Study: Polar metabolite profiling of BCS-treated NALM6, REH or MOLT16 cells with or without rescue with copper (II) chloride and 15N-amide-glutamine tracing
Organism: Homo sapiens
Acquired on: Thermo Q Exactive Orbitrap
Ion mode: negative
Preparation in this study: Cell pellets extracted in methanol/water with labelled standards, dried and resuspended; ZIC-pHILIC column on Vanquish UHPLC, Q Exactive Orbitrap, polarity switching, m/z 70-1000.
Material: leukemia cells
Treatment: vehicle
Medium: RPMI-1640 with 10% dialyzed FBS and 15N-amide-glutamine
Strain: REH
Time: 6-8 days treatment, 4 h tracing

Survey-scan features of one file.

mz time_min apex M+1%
106.042 0.18 4.2e6 5
94.981 0.41 3.8e6 -
94.981 0.71 3.9e6 -
94.981 1.21 4.0e6 -
255.234 1.76 8.2e6 18
283.265 1.76 6.3e6 18
106.042 1.78 4.9e6 -
422.997 1.86 1.6e8 20
379.007 1.86 1.5e8 18
226.019 1.86 5.7e7 10
153.998 1.86 4.2e7 6
333.014 1.86 1.7e7 16
306.986 1.86 1.3e7 11
847.001 1.86 1.2e7 39
242.014 1.86 9.1e6 9
350.976 1.86 8.3e6 13
293.177 1.86 6.9e6 18
152.990 1.86 3.0e6 -
332.007 1.86 3.0e6 -
374.246 1.86 2.7e6 24
349.009 1.86 2.7e6 14
454.970 1.86 2.6e6 20
309.172 1.86 2.6e6 19
547.965 1.93 5.5e6 26
94.981 2.17 4.7e6 -
155.987 2.42 1.2e7 7
199.977 2.42 3.1e6 6
135.058 2.44 7.4e6 7
170.003 2.72 5.0e6 8
94.981 2.89 4.7e6 -
178.993 3.01 3.9e7 -
148.996 3.01 2.4e7 -
222.983 3.01 8.7e6 7
446.972 3.01 7.7e6 17
121.001 3.01 5.0e6 -
150.003 3.01 2.9e6 8
222.983 3.16 7.8e6 9
410.961 3.29 1.2e7 -
319.970 3.31 2.8e6 14
126.970 3.31 4.7e6 -
122.993 3.34 4.6e6 -
167.995 3.36 3.8e6 6
381.971 3.39 7.4e6 -
170.011 3.39 4.2e6 8
124.993 3.39 3.4e6 -
179.997 3.39 3.1e6 -
106.042 3.41 3.8e6 -
458.910 3.46 2.3e7 16
110.993 3.46 1.0e7 -
122.993 3.46 9.9e6 -
381.970 3.46 6.8e6 -
222.983 3.46 6.8e6 8
121.001 3.46 5.6e6 -
274.985 3.46 3.3e6 -
446.972 3.46 3.2e6 19
101.025 3.48 2.9e6 -
138.988 3.51 4.1e6 -
129.021 3.53 2.5e7 5
111.010 3.53 3.4e6 -
426.938 3.56 2.3e8 18
365.976 3.56 2.0e7 -
292.965 3.56 1.4e7 11
338.958 3.56 1.4e7 13
121.001 3.56 5.8e6 -
101.025 3.56 2.9e6 -
126.970 3.63 1.5e7 -
184.962 3.65 6.8e7 7
170.959 3.65 2.8e6 -
99.009 3.65 2.7e6 -
124.996 3.68 5.5e6 -
153.994 3.68 4.9e6 -
154.965 3.73 3.8e7 7
110.993 3.73 2.3e7 -
126.970 3.73 1.5e7 6
228.952 3.78 1.3e7 -
110.993 3.87 3.5e7 -
167.006 3.87 7.2e6 -
382.948 3.87 3.4e6 -
395.173 3.95 2.7e6 -
94.996 3.95 2.6e6 -
153.994 3.97 9.0e6 -
156.960 3.97 3.8e6 -
289.954 3.97 2.9e6 -
106.997 3.97 2.8e6 -
123.010 3.99 3.4e6 -
110.993 4.02 5.1e7 -
822.911 4.02 5.1e6 -
142.965 4.02 4.7e6 -
87.885 4.02 4.3e6 -
123.996 4.02 3.3e6 -
232.987 4.02 2.6e6 -
229.960 4.06 6.5e6 -
335.017 4.07 4.1e6 14
123.017 4.07 2.9e6 -
110.993 4.09 4.9e7 -
138.991 4.09 3.0e6 -
257.875 4.11 5.3e6 -
106.997 4.11 3.8e6 -
110.993 4.19 5.2e7 -
410.961 4.21 6.6e6 -
